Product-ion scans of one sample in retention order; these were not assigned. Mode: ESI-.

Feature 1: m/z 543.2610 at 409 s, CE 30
525.288: 999

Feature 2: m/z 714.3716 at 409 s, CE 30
670.355: 999; 714.376: 516

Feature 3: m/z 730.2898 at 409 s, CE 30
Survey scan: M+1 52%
730.285: 999; 712.343: 154; 686.306: 30

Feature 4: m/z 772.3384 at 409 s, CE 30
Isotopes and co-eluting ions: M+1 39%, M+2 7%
772.339: 999; 754.327: 354; 736.312: 19; 451.218: 15

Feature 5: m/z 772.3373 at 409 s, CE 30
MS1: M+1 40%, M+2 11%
772.340: 999; 754.327: 407; 736.313: 34; 451.219: 27

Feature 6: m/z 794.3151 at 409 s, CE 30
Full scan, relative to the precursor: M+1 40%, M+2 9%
794.315: 999; 598.724: 357; 776.312: 126; 598.677: 48; 754.311: 36; 194.926: 18

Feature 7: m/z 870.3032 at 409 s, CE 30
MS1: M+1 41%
772.341: 999; 754.329: 82; 870.310: 61

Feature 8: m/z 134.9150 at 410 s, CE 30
116.954: 999; 95.954: 543

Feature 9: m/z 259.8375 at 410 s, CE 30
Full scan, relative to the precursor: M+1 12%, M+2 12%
179.881: 999; 99.925: 54

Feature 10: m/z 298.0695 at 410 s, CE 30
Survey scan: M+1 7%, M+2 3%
78.959: 999

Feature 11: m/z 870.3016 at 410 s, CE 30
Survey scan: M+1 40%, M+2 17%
772.340: 999; 754.328: 66

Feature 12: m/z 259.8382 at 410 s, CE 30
179.883: 999; 99.926: 50

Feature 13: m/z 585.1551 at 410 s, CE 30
96.960: 999; 96.965: 250

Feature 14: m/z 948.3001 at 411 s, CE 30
850.580: 999; 752.645: 940; 752.607: 939; 930.274: 870; 850.296: 499; 832.302: 494; 194.931: 478; 850.599: 333; 174.934: 226; 772.331: 159

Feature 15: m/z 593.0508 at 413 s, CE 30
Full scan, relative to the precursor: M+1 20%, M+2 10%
495.085: 999; 346.070: 527; 314.099: 138; 380.055: 113; 348.087: 44

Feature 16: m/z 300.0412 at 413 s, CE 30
96.960: 999

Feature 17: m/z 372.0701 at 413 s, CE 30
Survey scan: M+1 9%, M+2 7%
96.960: 999

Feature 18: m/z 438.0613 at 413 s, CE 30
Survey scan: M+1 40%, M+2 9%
257.075: 999; 213.091: 970; 128.037: 658; 114.018: 643; 86.025: 366; 291.069: 354; 170.046: 325; 245.063: 325; 239.067: 321; 96.966: 245

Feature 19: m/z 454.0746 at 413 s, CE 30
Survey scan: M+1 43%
356.113: 999; 96.959: 905; 338.112: 307

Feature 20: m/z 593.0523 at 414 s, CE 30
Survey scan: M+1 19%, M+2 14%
495.086: 999; 346.072: 556; 314.096: 122; 380.062: 84; 348.084: 54; 328.066: 43; 296.086: 41

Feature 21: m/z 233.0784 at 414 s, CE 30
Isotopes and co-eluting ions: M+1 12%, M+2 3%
136.938: 999; 128.038: 698; 154.955: 354; 154.947: 295

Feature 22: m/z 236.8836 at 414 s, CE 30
156.925: 999; 158.964: 670; 116.928: 431; 176.964: 354; 156.939: 250

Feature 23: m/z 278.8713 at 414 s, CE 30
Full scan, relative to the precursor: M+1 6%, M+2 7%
260.860: 999; 198.951: 108

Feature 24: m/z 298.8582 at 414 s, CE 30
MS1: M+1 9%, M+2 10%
280.850: 999; 298.857: 64

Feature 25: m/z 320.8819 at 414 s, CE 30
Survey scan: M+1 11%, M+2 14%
260.863: 999; 240.881: 47; 96.964: 45

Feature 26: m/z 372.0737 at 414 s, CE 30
96.960: 999

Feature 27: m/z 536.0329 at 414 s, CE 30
260.873: 999; 257.079: 270; 323.048: 255; 438.066: 222; 238.891: 205; 296.869: 92

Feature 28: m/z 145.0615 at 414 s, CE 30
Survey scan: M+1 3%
56.997: 999; 42.001: 322

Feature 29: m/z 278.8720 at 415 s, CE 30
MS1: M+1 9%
260.863: 999; 158.923: 99

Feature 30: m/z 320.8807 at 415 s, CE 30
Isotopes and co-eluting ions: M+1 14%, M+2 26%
260.859: 999; 158.928: 113

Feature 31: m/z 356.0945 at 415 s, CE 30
279.045: 999; 96.961: 196

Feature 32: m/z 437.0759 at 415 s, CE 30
96.962: 999; 238.087: 447; 212.108: 211; 86.022: 202; 179.983: 194; 169.068: 188; 256.095: 116; 238.894: 112; 102.002: 73

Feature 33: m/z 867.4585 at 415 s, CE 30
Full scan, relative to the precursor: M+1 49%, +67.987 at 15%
867.454: 999; 867.480: 226

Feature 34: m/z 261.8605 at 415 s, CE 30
261.859: 999; 158.927: 499; 159.932: 371; 78.961: 176

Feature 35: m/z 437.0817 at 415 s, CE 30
96.960: 999; 256.093: 105; 169.061: 97; 159.010: 95; 238.894: 85; 290.091: 85; 212.103: 67; 244.077: 59; 179.980: 55; 148.008: 40

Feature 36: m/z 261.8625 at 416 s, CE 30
78.963: 999

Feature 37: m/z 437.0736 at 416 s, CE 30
96.958: 999; 114.016: 765; 345.070: 665; 86.023: 664; 169.060: 621; 159.008: 602; 256.102: 573; 59.016: 92

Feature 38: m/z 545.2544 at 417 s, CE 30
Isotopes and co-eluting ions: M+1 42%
545.256: 999; 398.208: 378; 527.250: 348; 515.243: 331; 238.895: 117; 497.249: 72; 497.217: 48; 128.035: 24

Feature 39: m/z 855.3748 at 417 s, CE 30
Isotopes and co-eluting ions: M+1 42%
855.381: 999; 837.367: 57; 570.206: 16; 639.138: 6

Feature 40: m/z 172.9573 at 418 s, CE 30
136.937: 999; 76.970: 99; 154.948: 74

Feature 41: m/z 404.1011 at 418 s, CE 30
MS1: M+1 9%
61.991: 999; 98.669: 172

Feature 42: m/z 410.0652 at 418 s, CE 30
276.835: 999; 160.013: 855; 128.036: 849; 171.079: 785; 153.065: 557

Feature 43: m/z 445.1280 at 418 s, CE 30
61.989: 999

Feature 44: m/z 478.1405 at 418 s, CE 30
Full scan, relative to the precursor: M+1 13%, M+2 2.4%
61.989: 999

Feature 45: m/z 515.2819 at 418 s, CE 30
515.282: 999; 128.032: 732; 256.131: 497; 145.059: 249; 256.147: 83

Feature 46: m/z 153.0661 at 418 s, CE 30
108.029: 999

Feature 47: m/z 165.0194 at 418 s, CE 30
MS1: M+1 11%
77.041: 999

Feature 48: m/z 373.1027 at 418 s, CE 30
313.043: 999; 59.015: 867; 61.987: 133

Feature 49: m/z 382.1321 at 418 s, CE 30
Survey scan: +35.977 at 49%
59.016: 999; 100.042: 520

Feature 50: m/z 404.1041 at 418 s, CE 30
61.990: 999

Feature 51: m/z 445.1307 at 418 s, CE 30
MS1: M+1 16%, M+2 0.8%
61.989: 999

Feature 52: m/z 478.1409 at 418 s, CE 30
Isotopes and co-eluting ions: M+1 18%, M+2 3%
61.989: 999; 391.058: 47

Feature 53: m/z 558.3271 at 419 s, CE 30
514.303: 999; 558.330: 694

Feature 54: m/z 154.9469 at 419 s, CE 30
59.014: 999; 136.935: 76; 76.970: 49

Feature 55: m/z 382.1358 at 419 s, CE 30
119.035: 999; 142.049: 970; 202.075: 868; 59.013: 469; 89.022: 384

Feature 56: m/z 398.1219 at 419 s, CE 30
61.989: 999

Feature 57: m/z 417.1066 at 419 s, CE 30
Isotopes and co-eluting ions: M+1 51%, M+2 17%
99.005: 999; 72.996: 858; 59.014: 771

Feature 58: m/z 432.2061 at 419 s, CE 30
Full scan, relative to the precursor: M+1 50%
372.198: 999; 145.102: 208

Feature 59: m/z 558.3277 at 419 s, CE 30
514.298: 999; 558.329: 419; 457.122: 115; 397.108: 64; 457.288: 46

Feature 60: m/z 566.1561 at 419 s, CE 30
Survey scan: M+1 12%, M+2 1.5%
61.989: 999

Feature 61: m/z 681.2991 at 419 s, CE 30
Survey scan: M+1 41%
265.148: 999

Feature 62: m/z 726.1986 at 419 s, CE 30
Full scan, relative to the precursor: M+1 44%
726.193: 999; 59.011: 131; 61.989: 45

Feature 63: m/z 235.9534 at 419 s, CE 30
61.989: 999; 226.010: 79; 226.159: 79; 226.872: 58; 224.783: 52; 222.888: 42

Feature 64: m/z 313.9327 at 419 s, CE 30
61.989: 999

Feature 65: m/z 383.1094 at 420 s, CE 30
134.045: 999; 338.824: 680; 61.989: 679; 241.081: 670; 134.056: 428; 119.035: 269; 101.048: 248; 141.017: 146; 59.018: 142

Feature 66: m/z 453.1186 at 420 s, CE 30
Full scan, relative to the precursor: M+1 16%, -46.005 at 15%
273.036: 999

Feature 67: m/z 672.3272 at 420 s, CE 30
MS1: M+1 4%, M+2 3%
672.335: 999; 654.319: 164

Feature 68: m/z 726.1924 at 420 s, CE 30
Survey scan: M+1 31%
726.198: 999; 61.987: 292; 61.993: 73

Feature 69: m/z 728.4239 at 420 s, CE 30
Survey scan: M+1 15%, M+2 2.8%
728.429: 999; 684.402: 277

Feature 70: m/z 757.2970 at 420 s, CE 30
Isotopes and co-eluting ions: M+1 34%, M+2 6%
757.308: 999; 713.264: 77

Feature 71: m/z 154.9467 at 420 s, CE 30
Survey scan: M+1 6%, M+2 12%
59.014: 999; 136.936: 40

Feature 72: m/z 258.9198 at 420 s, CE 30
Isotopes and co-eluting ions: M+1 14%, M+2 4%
59.016: 999; 214.917: 381

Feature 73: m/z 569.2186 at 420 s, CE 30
153.066: 999

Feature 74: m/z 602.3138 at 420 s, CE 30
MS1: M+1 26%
602.318: 999; 473.266: 123; 497.218: 42

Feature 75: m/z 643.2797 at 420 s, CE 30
643.280: 999; 558.323: 126

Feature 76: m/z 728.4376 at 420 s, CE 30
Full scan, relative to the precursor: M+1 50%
728.437: 999; 684.408: 106; 684.381: 44

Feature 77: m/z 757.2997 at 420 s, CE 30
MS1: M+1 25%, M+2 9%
757.302: 999; 757.434: 239; 757.347: 44

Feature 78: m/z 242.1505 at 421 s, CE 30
61.989: 999; 78.956: 322

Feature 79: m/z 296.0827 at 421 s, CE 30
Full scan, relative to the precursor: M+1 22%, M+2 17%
279.038: 999; 128.036: 902; 167.043: 644

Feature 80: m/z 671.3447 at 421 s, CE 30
671.353: 999; 671.318: 428

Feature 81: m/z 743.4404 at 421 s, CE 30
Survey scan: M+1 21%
743.444: 999; 725.430: 69

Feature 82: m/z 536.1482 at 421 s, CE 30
61.988: 999

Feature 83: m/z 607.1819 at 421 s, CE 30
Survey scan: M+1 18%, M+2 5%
61.989: 999; 443.145: 384; 383.118: 161; 341.126: 135; 265.156: 119

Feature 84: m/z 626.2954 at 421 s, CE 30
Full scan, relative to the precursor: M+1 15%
626.299: 999; 626.326: 83

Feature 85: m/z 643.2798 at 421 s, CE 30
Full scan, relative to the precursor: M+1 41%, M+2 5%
643.285: 999; 599.295: 108; 563.165: 42; 96.010: 17

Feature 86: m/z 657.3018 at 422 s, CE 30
657.302: 999; 639.356: 72; 595.073: 70; 141.019: 45

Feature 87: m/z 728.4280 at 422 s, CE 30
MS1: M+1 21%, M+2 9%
728.417: 999; 684.411: 231; 141.014: 42

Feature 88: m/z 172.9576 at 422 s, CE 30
136.939: 999; 154.947: 123; 76.971: 107

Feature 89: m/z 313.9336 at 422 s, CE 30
61.990: 999

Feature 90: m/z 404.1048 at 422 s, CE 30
61.989: 999

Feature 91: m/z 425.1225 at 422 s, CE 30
221.074: 999; 61.990: 705

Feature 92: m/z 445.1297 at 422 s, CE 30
61.991: 999; 59.012: 93

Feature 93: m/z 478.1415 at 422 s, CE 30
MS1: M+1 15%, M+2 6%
61.989: 999

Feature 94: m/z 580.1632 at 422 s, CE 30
425.138: 999; 383.116: 948; 281.078: 914; 341.109: 895; 281.096: 406

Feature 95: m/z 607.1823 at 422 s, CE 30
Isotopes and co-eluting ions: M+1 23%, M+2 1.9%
61.989: 999; 607.184: 856; 341.097: 107; 265.151: 94; 221.074: 65

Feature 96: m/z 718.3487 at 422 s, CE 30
718.363: 999

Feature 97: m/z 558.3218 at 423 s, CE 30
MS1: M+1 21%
558.320: 999; 514.301: 733; 514.284: 614; 272.173: 57

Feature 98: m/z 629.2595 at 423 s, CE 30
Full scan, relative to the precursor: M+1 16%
629.264: 999; 612.233: 46; 594.308: 21; 585.308: 21; 505.003: 20; 585.345: 11; 498.196: 10; 224.064: 7

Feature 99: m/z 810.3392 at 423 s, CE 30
265.148: 999; 810.349: 494; 766.352: 91; 141.026: 78

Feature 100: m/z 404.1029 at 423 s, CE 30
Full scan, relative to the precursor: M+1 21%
61.989: 999; 266.151: 82

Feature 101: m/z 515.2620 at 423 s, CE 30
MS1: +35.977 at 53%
515.264: 999; 515.289: 937; 515.063: 375

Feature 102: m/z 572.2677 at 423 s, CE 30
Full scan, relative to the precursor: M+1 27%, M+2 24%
572.263: 999; 370.168: 268; 554.317: 197; 329.174: 152; 426.158: 57

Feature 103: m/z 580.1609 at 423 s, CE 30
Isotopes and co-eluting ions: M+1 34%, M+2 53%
383.117: 999; 281.091: 880; 341.110: 593; 443.144: 307; 580.153: 281; 179.055: 254; 341.129: 189; 161.042: 148; 221.071: 87; 425.122: 60

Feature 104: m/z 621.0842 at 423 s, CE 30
380.016: 999; 604.049: 287; 282.036: 172; 603.069: 108; 300.043: 101; 282.048: 74; 604.088: 72; 603.096: 72; 380.043: 57

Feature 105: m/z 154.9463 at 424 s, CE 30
59.014: 999; 136.937: 54

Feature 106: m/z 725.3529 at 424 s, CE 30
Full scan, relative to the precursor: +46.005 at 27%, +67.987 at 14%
725.344: 999; 707.327: 274; 707.299: 44; 707.365: 22

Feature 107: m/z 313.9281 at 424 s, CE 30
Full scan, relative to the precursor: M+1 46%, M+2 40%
61.988: 999

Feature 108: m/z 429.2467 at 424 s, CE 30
429.244: 999; 184.074: 723; 144.113: 624; 239.187: 334; 411.230: 309; 300.198: 264; 283.177: 256; 127.052: 243; 300.215: 198; 182.095: 103

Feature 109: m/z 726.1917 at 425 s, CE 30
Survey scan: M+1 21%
726.201: 999; 61.989: 156

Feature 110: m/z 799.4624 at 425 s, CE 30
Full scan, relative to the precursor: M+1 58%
799.472: 999; 755.416: 38; 755.447: 13

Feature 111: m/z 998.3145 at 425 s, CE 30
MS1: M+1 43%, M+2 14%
998.321: 999; 998.414: 5

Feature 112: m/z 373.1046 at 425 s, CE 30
173.111: 999; 59.014: 583; 61.987: 112

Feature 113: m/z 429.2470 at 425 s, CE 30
239.189: 999; 144.116: 936; 283.180: 675; 300.204: 579; 184.068: 423; 59.012: 377; 173.098: 293; 411.225: 271; 156.118: 223; 264.933: 73

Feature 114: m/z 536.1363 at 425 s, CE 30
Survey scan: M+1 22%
536.139: 999; 444.095: 109; 152.996: 87; 534.428: 8; 223.009: 5

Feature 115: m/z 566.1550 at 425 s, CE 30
323.027: 999; 324.030: 834; 61.988: 730; 324.008: 167

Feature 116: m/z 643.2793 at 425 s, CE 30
643.280: 999; 599.367: 192

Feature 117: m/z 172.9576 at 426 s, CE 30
136.937: 999; 154.950: 89; 76.970: 53

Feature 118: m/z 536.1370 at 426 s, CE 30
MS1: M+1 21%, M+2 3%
536.136: 999; 152.995: 105; 444.089: 58; 222.995: 5

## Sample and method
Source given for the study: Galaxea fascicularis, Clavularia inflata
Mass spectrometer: ABI Sciex 6600 TripleTOF
Sample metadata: time: 72 h; treatment: heat stress (33 °C); material: whole coral holobiont; method: HILIC, negative mode; chromatography: HILIC; ACQUITY UPLC BEH Amide (100 x 2.1mm,1.7um)
Study: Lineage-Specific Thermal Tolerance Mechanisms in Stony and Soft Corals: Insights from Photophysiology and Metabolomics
